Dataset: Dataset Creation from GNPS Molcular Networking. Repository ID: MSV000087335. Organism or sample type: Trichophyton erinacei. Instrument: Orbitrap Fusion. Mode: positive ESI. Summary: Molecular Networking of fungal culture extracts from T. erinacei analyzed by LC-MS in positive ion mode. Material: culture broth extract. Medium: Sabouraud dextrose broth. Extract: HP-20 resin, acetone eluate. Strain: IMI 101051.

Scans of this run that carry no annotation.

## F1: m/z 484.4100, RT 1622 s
strong (>30%): 144.110 200.138 397.342 440.440
medium (5-30%): 162.114 218.160 398.302 441.388
weak (<5%): 145.074

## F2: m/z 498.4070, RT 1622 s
strong (>30%): 480.385 481.393
medium (5-30%): 236.076

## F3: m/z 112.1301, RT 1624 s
strong (>30%): 85.096
medium (5-30%): 58.040 70.985 83.069

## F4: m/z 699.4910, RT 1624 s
strong (>30%): 415.261 419.273
medium (5-30%): 393.360 397.280 416.242 417.254 420.296

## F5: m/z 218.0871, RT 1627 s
strong (>30%): 172.025 190.069
medium (5-30%): 136.069 138.100 144.105 146.981 161.065 162.069 164.067 166.152 172.986 174.992 177.050 189.144 191.070 200.111 201.140
weak (<5%): 134.040 199.247

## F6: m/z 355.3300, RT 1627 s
strong (>30%): 127.133 155.149
medium (5-30%): 109.084 128.042 137.080 156.061

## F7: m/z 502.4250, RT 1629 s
strong (>30%): 484.431
medium (5-30%): 236.140 485.412

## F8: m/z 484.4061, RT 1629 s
strong (>30%): 144.093 200.164 397.355 440.399
medium (5-30%): 162.092 398.309 441.413
weak (<5%): 145.158 218.108

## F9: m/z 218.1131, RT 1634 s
strong (>30%): 172.054 190.063
medium (5-30%): 138.107 144.052 147.005 161.108 162.121 164.073 173.077 177.062 189.145 191.103 200.076 201.207
weak (<5%): 136.072 165.999

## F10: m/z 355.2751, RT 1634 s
strong (>30%): 127.088 155.081
medium (5-30%): 109.145 156.162
weak (<5%): 137.070

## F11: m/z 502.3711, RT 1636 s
strong (>30%): 484.404
medium (5-30%): 236.110 485.400

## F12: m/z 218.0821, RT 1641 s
strong (>30%): 172.112 190.104
medium (5-30%): 134.031 136.061 138.148 144.020 161.059 162.078 164.045 165.997 173.040 177.121 191.135 200.113
